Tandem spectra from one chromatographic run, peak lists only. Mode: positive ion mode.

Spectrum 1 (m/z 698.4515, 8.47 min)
> 50 %: [698.454]
15–50 %: [695.970 / 696.478 / 87.043]
4–15 %: [200.118 / 695.490 / 337.099 / 229.145 / 101.056 / 99.080 / 203.128 / 659.424 / 696.308 / 675.443]
≤ 4 %: [681.258 / 621.403 / 560.533 / 561.375 / 694.993 / 243.166 / 227.127 / 135.102 / 645.616 / 353.074 / 441.236 / 445.270 / 544.301 / 416.958 / 185.115]

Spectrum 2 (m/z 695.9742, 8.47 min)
> 50 %: [87.042 / 693.497]
15–50 %: [695.964 / 693.992 / 287.176 / 203.125 / 200.122]
4–15 %: [215.144 / 203.177 / 675.943 / 669.941 / 81.031 / 409.265 / 692.448 / 675.440 / 685.432 / 356.347 / 649.404 / 238.877 / 266.282 / 588.361 / 233.173 / 413.272 / 451.776 / 175.132 / 261.161 / 262.252 / 311.311 / 676.605 / 221.130 / 682.594]

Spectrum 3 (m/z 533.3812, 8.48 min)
> 50 %: [533.382]
4–15 %: [531.361 / 531.388 / 282.275 / 281.297]
≤ 4 %: [204.114 / 530.338 / 251.123 / 249.108 / 81.068 / 337.128 / 245.124 / 474.842 / 517.504 / 317.748 / 397.342 / 494.775 / 145.107 / 167.110 / 257.988 / 530.439 / 218.929 / 513.416 / 207.093 / 530.392 / 95.048 / 305.175 / 473.363 / 79.053 / 401.336 / 411.368 / 112.110 / 123.118 / 147.039 / 282.338 / 310.314]

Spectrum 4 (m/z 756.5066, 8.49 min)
> 50 %: [756.515]
15–50 %: [754.543]
4–15 %: [754.028 / 115.072 / 117.088 / 244.169 / 291.217 / 302.213 / 175.132 / 447.295 / 753.471 / 233.176 / 81.028 / 753.538 / 505.329 / 621.407 / 753.575 / 679.471 / 101.097 / 157.122 / 331.227 / 87.043 / 446.281 / 753.967 / 273.195 / 434.050 / 186.122 / 133.086]
≤ 4 %: [215.146 / 195.000 / 563.373 / 754.432 / 622.427 / 365.136 / 737.491 / 747.022]

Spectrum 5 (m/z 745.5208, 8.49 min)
> 50 %: [742.499 / 742.999 / 117.089]
15–50 %: [745.518 / 743.505 / 175.132 / 243.158 / 244.165 / 115.074 / 185.114 / 186.125 / 505.337 / 214.136 / 679.458 / 157.119 / 302.207 / 331.221 / 563.374 / 233.176 / 445.279 / 737.513 / 272.176]
4–15 %: [215.145 / 389.249 / 101.096 / 87.040 / 743.184 / 561.359 / 680.461 / 81.030 / 365.136 / 273.181 / 503.320 / 429.363 / 367.272 / 464.284]

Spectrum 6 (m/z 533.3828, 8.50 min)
> 50 %: [533.378]
4–15 %: [531.374 / 282.271 / 531.326]
≤ 4 %: [495.448 / 109.064 / 81.073 / 186.126 / 275.131 / 304.037 / 365.112 / 101.069 / 402.271 / 181.108 / 250.117 / 85.096 / 227.158 / 147.040 / 133.100 / 165.110 / 95.048 / 129.052 / 281.292 / 242.285 / 411.365 / 123.114 / 337.111 / 513.346 / 519.316 / 165.049 / 232.134 / 237.186 / 312.176 / 381.804 / 463.363 / 89.060]

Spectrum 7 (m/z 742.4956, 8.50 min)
> 50 %: [742.497]
15–50 %: [99.079 / 87.043 / 740.014]
4–15 %: [115.074 / 175.134 / 740.512 / 273.184 / 81.031 / 157.124 / 389.251 / 185.118 / 505.332 / 186.121 / 739.476 / 117.088 / 679.454 / 561.351 / 337.105 / 737.504 / 563.384 / 738.515 / 331.226 / 739.566 / 533.378 / 438.291 / 145.083 / 622.435 / 331.255 / 244.166 / 313.198 / 505.303]

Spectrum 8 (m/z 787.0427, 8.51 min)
> 50 %: [787.043]
15–50 %: [784.568]
4–15 %: [784.063 / 117.089 / 175.133 / 785.064 / 233.176 / 785.501 / 783.605]
≤ 4 %: [184.072 / 215.153 / 389.280 / 447.299 / 783.534 / 99.080 / 505.337 / 273.180 / 244.163 / 115.073 / 157.103 / 785.397 / 429.271 / 365.126 / 775.542 / 506.334 / 108.088 / 621.418 / 783.435 / 437.536]

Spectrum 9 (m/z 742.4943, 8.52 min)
> 50 %: [742.498]
15–50 %: [740.016 / 740.510 / 115.075 / 87.042 / 117.090]
4–15 %: [739.569 / 679.463 / 175.133 / 429.373 / 445.274 / 738.512 / 157.120 / 447.296 / 291.213 / 719.498 / 720.504 / 389.251 / 448.299 / 101.094 / 99.077 / 244.166 / 337.099 / 387.230 / 157.104 / 680.474 / 739.423 / 503.310 / 215.144 / 505.357 / 258.159 / 267.176]

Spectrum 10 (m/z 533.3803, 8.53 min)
> 50 %: [533.380]
≤ 4 %: [531.392 / 282.280 / 495.399 / 163.071 / 249.110 / 477.379 / 363.259 / 128.062 / 531.290 / 101.075 / 314.061 / 531.496]

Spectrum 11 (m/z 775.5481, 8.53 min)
> 50 %: [117.089 / 175.132]
15–50 %: [244.165 / 215.145 / 186.123 / 81.029 / 99.079 / 505.338 / 302.209 / 233.173 / 157.122 / 291.216 / 773.551 / 447.288 / 101.093 / 184.072 / 411.365 / 313.192 / 389.245 / 737.488 / 371.244 / 621.421 / 756.543]
4–15 %: [771.521 / 87.041 / 773.418 / 273.180 / 563.385 / 349.264 / 603.412 / 262.199 / 185.086 / 115.071 / 407.305 / 657.436 / 293.195]

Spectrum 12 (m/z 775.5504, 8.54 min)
> 50 %: [117.090 / 175.132 / 244.165]
15–50 %: [186.124 / 81.027 / 215.145 / 273.185 / 505.336 / 233.176 / 447.291 / 775.556 / 184.073 / 101.093 / 157.104 / 360.248 / 291.214 / 679.461 / 621.428]
4–15 %: [302.206 / 389.252 / 773.535 / 563.373 / 99.080 / 331.207 / 737.515 / 115.076 / 371.240 / 680.459 / 773.584 / 302.709 / 619.397 / 197.112 / 337.102 / 411.368 / 176.137 / 603.405]

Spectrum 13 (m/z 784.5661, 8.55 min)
> 50 %: [784.566]
15–50 %: [117.090 / 781.587 / 260.236 / 782.094 / 175.131 / 750.581 / 505.329 / 244.163 / 782.584 / 588.537 / 389.247 / 621.419 / 447.293 / 751.588 / 679.460]
4–15 %: [233.175 / 273.188 / 563.383 / 776.053 / 737.503 / 331.226 / 780.464 / 115.075 / 215.146 / 775.545 / 606.546 / 781.536 / 738.498 / 291.218 / 418.297 / 619.400]

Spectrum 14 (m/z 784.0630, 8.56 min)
> 50 %: [784.061]
15–50 %: [175.130 / 781.580 / 117.090 / 389.248 / 621.422 / 233.175 / 782.086 / 505.334 / 447.297]
4–15 %: [588.534 / 186.125 / 244.160 / 331.207 / 99.081 / 737.507 / 750.599 / 780.469 / 302.210 / 679.469 / 775.547 / 215.144 / 780.545 / 360.254 / 563.375 / 680.462 / 313.197 / 781.465 / 291.216 / 278.244 / 329.191 / 777.521 / 184.071 / 302.706 / 273.178 / 365.139]

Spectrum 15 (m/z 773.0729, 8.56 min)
> 50 %: [117.089 / 244.167]
15–50 %: [175.132 / 273.187 / 186.124 / 101.094 / 233.175 / 215.145 / 505.332 / 563.374 / 302.206 / 621.417 / 81.030 / 447.297 / 389.252]
4–15 %: [679.467 / 115.077 / 331.227 / 291.218 / 99.080 / 360.251 / 313.195 / 87.041 / 157.112 / 737.511 / 371.239 / 448.295 / 206.143 / 271.211 / 302.718 / 503.318 / 214.134 / 429.286 / 411.365 / 159.142 / 506.344]

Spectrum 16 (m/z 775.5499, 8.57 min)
> 50 %: [117.090 / 273.187 / 175.132]
15–50 %: [215.145 / 186.124 / 244.167 / 302.209 / 233.173 / 99.079 / 447.291 / 505.336 / 115.074 / 389.252 / 101.094 / 157.119 / 621.413 / 563.378 / 291.215 / 331.225]
4–15 %: [679.463 / 349.259 / 737.510 / 775.547 / 302.709 / 622.427 / 87.042 / 311.212 / 81.030 / 360.250 / 234.179 / 738.495 / 206.137 / 773.564 / 262.195 / 561.359 / 564.377]

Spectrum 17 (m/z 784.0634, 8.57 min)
> 50 %: [784.068]
15–50 %: [117.089 / 621.415 / 505.331 / 447.290 / 563.373 / 233.176 / 389.252 / 775.552 / 781.583 / 679.457 / 780.458 / 302.208 / 244.170 / 99.078]
4–15 %: [273.188 / 737.502 / 175.134 / 564.375 / 780.526 / 622.423 / 738.510 / 186.124 / 776.043 / 291.224 / 782.088 / 255.155 / 101.098 / 215.148 / 782.515 / 371.240 / 561.359 / 234.174 / 777.049 / 360.252 / 588.541]

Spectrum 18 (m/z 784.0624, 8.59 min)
> 50 %: [784.063]
15–50 %: [117.089 / 175.133 / 781.585 / 563.376 / 244.164]
4–15 %: [447.293 / 302.209 / 775.548 / 679.460 / 505.334 / 101.096 / 621.418 / 782.086 / 389.251 / 215.146 / 780.460 / 776.050 / 233.174 / 331.206 / 186.124 / 365.137 / 115.073 / 273.186 / 737.501 / 176.135 / 564.378 / 157.123 / 776.552 / 750.587 / 302.707 / 371.241 / 738.501 / 99.080 / 157.103 / 588.533]

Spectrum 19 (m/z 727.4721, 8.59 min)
> 50 %: [727.472]
15–50 %: [87.043 / 724.994 / 725.501]
4–15 %: [117.092 / 166.128 / 233.173 / 200.120 / 88.046 / 337.110 / 204.154 / 203.132]
≤ 4 %: [244.168 / 704.475 / 316.206 / 81.026 / 713.480 / 115.075 / 186.132 / 342.205 / 101.094 / 563.381 / 685.436 / 320.214 / 292.229 / 723.480 / 157.126 / 457.277 / 180.082 / 429.425 / 724.562 / 725.116]

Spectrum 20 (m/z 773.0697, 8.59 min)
> 50 %: [215.145 / 244.167 / 117.089 / 273.189 / 447.293 / 186.123 / 505.334 / 175.132 / 621.418 / 389.251 / 233.174 / 99.078 / 563.377 / 302.208]
15–50 %: [679.459 / 115.074 / 737.499 / 157.121 / 101.096 / 81.029 / 331.210 / 157.101 / 360.253 / 313.195 / 445.277 / 680.466 / 619.402 / 302.713 / 331.731 / 371.246 / 503.314 / 159.140 / 448.299 / 87.042 / 429.281 / 506.337]

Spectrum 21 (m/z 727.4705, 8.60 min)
> 50 %: [727.471]
15–50 %: [724.996 / 725.496 / 87.043]
4–15 %: [108.084 / 117.090 / 175.132 / 233.175 / 229.141 / 200.120 / 291.213]
≤ 4 %: [88.045 / 157.121 / 166.127 / 115.075 / 258.162 / 81.030 / 724.472 / 244.160 / 261.166 / 725.339 / 101.094 / 349.257 / 337.100 / 704.475 / 137.108 / 204.130 / 234.173 / 685.435 / 515.317 / 689.491 / 298.880 / 203.122 / 195.803 / 235.161 / 429.292]

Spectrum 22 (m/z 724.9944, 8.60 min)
> 50 %: [724.990 / 87.042]
15–50 %: [117.090 / 175.134 / 233.175 / 229.142 / 721.509 / 108.085 / 722.513 / 723.483 / 723.025 / 99.079]
4–15 %: [203.126 / 101.093 / 166.128 / 284.706 / 115.076 / 176.132 / 329.207 / 215.163 / 365.133 / 200.122 / 145.085 / 337.102 / 300.220 / 704.948 / 127.914 / 721.439 / 348.014 / 705.481 / 721.378 / 258.165 / 364.719 / 627.418 / 81.029 / 716.469]

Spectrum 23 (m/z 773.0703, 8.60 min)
> 50 %: [117.090 / 244.167 / 215.145 / 175.132 / 233.175 / 186.124]
15–50 %: [447.293 / 302.209 / 99.079 / 273.186 / 621.416 / 679.464 / 157.123 / 505.332 / 389.248 / 101.094 / 563.376 / 81.029 / 291.217 / 255.155 / 737.508 / 331.226 / 331.217 / 115.074]
4–15 %: [564.379 / 506.343 / 302.714 / 622.437 / 235.162 / 157.104 / 185.114 / 87.041 / 176.132 / 680.466 / 360.244 / 365.133]

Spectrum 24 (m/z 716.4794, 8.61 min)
> 50 %: [87.043]
15–50 %: [414.301 / 229.142 / 200.121 / 203.126 / 261.166]
4–15 %: [81.029 / 262.263 / 713.506 / 201.128 / 716.485 / 177.118 / 145.083 / 321.250 / 533.326 / 688.154 / 88.047 / 369.155 / 175.136 / 273.193 / 435.234 / 416.306 / 338.110 / 347.186 / 259.169 / 696.552 / 308.258 / 221.145 / 287.685 / 515.319 / 540.509 / 341.193 / 415.309 / 360.747 / 714.470 / 399.242]

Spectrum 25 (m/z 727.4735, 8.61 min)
> 50 %: [727.474]
15–50 %: [724.998 / 725.500 / 87.044]
4–15 %: [117.089 / 175.132 / 108.086 / 233.174 / 115.075 / 157.122 / 229.145 / 725.562]
≤ 4 %: [316.211 / 101.095 / 166.127 / 349.260 / 704.465 / 258.164 / 725.826 / 203.126 / 215.141 / 101.066 / 81.029 / 389.246 / 621.395 / 337.102 / 447.290 / 505.353 / 253.849 / 88.045 / 723.527 / 563.367 / 139.072 / 206.136 / 704.995 / 240.838]

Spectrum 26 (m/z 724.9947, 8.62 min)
> 50 %: [724.995 / 87.042 / 117.091 / 722.525]
15–50 %: [233.173 / 175.130 / 203.128 / 723.485 / 108.085 / 200.123 / 723.006 / 721.503 / 704.487 / 99.078 / 145.087 / 258.161]
4–15 %: [261.168 / 722.581 / 429.291 / 195.151 / 157.119 / 215.163 / 559.512 / 137.106 / 505.325 / 88.046 / 182.164 / 721.462 / 319.210 / 721.422 / 159.145 / 337.112 / 473.274 / 722.429 / 294.205]

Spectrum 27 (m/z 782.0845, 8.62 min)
> 50 %: [563.372 / 117.090 / 779.458 / 447.293 / 621.418 / 389.252 / 175.131 / 505.334 / 365.135 / 233.174 / 273.187 / 186.121 / 782.094]
15–50 %: [679.455 / 115.074 / 737.510 / 244.166 / 775.546 / 302.208 / 157.121 / 445.273 / 564.379 / 215.144 / 313.200 / 331.221 / 99.077 / 776.049 / 680.463 / 157.097 / 360.751 / 780.469 / 780.535 / 735.477 / 387.233 / 778.527]

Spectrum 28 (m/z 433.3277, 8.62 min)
> 50 %: [433.327]
15–50 %: [95.083 / 431.353 / 395.368 / 431.387]
4–15 %: [413.381 / 187.154 / 173.129 / 184.881 / 214.977 / 388.125 / 136.081 / 145.099 / 85.101 / 389.061 / 131.072 / 150.061 / 354.164 / 111.118 / 236.247 / 341.313 / 431.256 / 431.135 / 208.129 / 105.069 / 207.210 / 395.331 / 431.282 / 200.118]

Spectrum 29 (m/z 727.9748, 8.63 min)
> 50 %: [727.973]
15–50 %: [724.997 / 725.504 / 87.042 / 117.089 / 725.994 / 166.126]
4–15 %: [337.103 / 203.125 / 175.133 / 200.124 / 704.474 / 186.125 / 262.191 / 291.218 / 157.119 / 197.111 / 389.253 / 81.031 / 206.138 / 224.169 / 679.447 / 233.172 / 514.360 / 287.180 / 725.568 / 273.701 / 341.194 / 244.162 / 264.177 / 316.209 / 704.967 / 115.075 / 641.422 / 254.177 / 273.195]

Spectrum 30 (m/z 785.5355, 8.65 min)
> 50 %: [785.535]
15–50 %: [365.133 / 117.091 / 244.166]
4–15 %: [783.060 / 563.373 / 783.571 / 186.125 / 366.139 / 447.285 / 679.458 / 175.132 / 737.497 / 337.105 / 505.333 / 331.226 / 680.468 / 621.423 / 389.253 / 775.544 / 115.074 / 157.124 / 503.322 / 564.378 / 776.061 / 99.078 / 215.146 / 776.551 / 273.186 / 101.094 / 622.417 / 782.094 / 471.308 / 371.237 / 738.512 / 782.584]

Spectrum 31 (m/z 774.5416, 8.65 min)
> 50 %: [771.514 / 117.089 / 215.144 / 772.020 / 244.164 / 175.131 / 186.128]
15–50 %: [772.519 / 621.412 / 563.380 / 679.464 / 157.120 / 302.206 / 389.253 / 273.187 / 447.295 / 115.073 / 233.175 / 505.335 / 101.095 / 331.228 / 506.340 / 214.138 / 445.283 / 272.178 / 737.498 / 235.162 / 99.078 / 619.407 / 81.030 / 185.114 / 448.292 / 273.694 / 387.239 / 243.163]
4–15 %: [87.044]

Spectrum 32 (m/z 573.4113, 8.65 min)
> 50 %: [573.416 / 317.172]
15–50 %: [318.173]
4–15 %: [571.433 / 337.104 / 319.198 / 161.130 / 570.450 / 539.476 / 557.463 / 571.313 / 95.085 / 539.432 / 558.459 / 245.149 / 559.475 / 261.147 / 105.083 / 291.211 / 163.153 / 321.167]
≤ 4 %: [570.703 / 293.219 / 315.169 / 327.281 / 337.066 / 298.061 / 97.068 / 486.293 / 161.093 / 79.053 / 101.064 / 185.122 / 230.996 / 261.093 / 374.793]

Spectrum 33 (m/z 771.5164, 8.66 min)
> 50 %: [771.516]
15–50 %: [117.089 / 769.556 / 769.044 / 186.124 / 233.178 / 563.381]
4–15 %: [447.291 / 389.250 / 215.145 / 505.335 / 87.042 / 157.105 / 99.080 / 81.029 / 244.169 / 748.520 / 243.160 / 679.458 / 115.071 / 621.430 / 175.137 / 273.186 / 417.238 / 680.460 / 387.238 / 159.136 / 749.019 / 291.214 / 619.400 / 272.179 / 503.312 / 293.205 / 101.092 / 309.239 / 735.492]

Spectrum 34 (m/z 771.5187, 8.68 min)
> 50 %: [771.516]
15–50 %: [117.090 / 769.538 / 769.036]
4–15 %: [563.378 / 273.190 / 101.095 / 115.074 / 503.326 / 87.043 / 175.131 / 81.031 / 99.079 / 258.159 / 186.121 / 233.176 / 749.007 / 749.515 / 505.333 / 337.105 / 621.420 / 748.520 / 157.104 / 445.265 / 769.677 / 561.362 / 679.456 / 389.253]
≤ 4 %: [737.497 / 387.230 / 768.520 / 564.382 / 214.140 / 215.143 / 476.298 / 429.282]

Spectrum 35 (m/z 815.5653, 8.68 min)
> 50 %: [815.561]
15–50 %: [813.585 / 813.086 / 117.091]
4–15 %: [175.131 / 389.255 / 115.075 / 811.472 / 795.563 / 215.146 / 812.488 / 99.079 / 409.773 / 233.173 / 525.351 / 727.982 / 679.461 / 496.331 / 438.292 / 812.551 / 380.246 / 447.294 / 244.165 / 81.028 / 101.091 / 621.418 / 796.533 / 814.050 / 737.503]
≤ 4 %: [108.086 / 554.367 / 773.523 / 812.589 / 291.225]

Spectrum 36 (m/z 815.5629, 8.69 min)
> 50 %: [815.560]
15–50 %: [813.089]
4–15 %: [813.589 / 117.089 / 812.555 / 679.458 / 804.570 / 365.133 / 215.147 / 505.334 / 233.175 / 795.531]
≤ 4 %: [244.165 / 175.133 / 99.081 / 186.121 / 621.416 / 447.292 / 267.177 / 487.323 / 811.437 / 383.264 / 812.485 / 261.004 / 337.101 / 363.916 / 525.352 / 331.223 / 583.412 / 101.095 / 737.496 / 304.218 / 389.248 / 651.329 / 811.484]

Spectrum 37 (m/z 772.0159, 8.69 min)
> 50 %: [772.021]
15–50 %: [769.530 / 769.042 / 770.510 / 117.090]
4–15 %: [87.042 / 563.376 / 115.074 / 215.145 / 175.133 / 770.032 / 244.170 / 186.120 / 417.253 / 273.190 / 447.293 / 233.168 / 337.102 / 768.542 / 302.208 / 619.414 / 748.504 / 749.010 / 345.728 / 505.312 / 738.507 / 768.046]
≤ 4 %: [99.077 / 260.239 / 214.137 / 445.280 / 157.120 / 262.171 / 329.193 / 749.524 / 331.214]

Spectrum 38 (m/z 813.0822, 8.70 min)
> 50 %: [809.463 / 813.080 / 117.089 / 810.469]
15–50 %: [233.176 / 809.610 / 810.607 / 175.139 / 302.211 / 811.486 / 471.345 / 273.185 / 447.288 / 331.203 / 244.166 / 811.559 / 621.417 / 429.284 / 101.096 / 365.136 / 291.220 / 811.129 / 159.138 / 563.390 / 737.495 / 496.318 / 497.327 / 279.205]
4–15 %: [409.273 / 302.707 / 505.332 / 87.043 / 337.108 / 525.340 / 533.752 / 679.449]

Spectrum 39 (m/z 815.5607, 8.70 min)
> 50 %: [815.562]
15–50 %: [813.587 / 813.083]
4–15 %: [233.176 / 117.090 / 175.131]
≤ 4 %: [273.188 / 99.077 / 737.491 / 157.121 / 805.072 / 505.332 / 353.015 / 447.290 / 471.344 / 186.123 / 804.582 / 725.419 / 811.495 / 115.074 / 727.425 / 215.141 / 812.071 / 811.594 / 621.424 / 87.041 / 812.555 / 563.380 / 795.539 / 355.038 / 505.388 / 292.219 / 813.008 / 814.003 / 467.307 / 812.627]

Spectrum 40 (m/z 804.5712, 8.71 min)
> 50 %: [117.089 / 244.168]
15–50 %: [175.134 / 233.175 / 186.126 / 355.027 / 115.074 / 389.249 / 99.079 / 215.143]
4–15 %: [101.096 / 291.217 / 273.186 / 302.206 / 563.381 / 302.706 / 597.304 / 331.220 / 621.419 / 465.342 / 802.595 / 157.123 / 360.248 / 447.275 / 219.023 / 262.198 / 235.022 / 255.160 / 337.100 / 802.557 / 173.117 / 411.090 / 727.427 / 235.153 / 365.135 / 801.567]

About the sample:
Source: Homo sapiens
Instrument: maXis
Preparation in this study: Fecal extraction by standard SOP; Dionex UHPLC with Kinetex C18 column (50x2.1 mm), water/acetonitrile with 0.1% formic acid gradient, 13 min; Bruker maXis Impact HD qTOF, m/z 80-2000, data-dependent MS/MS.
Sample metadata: material: feces
Data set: Danone fermentation study
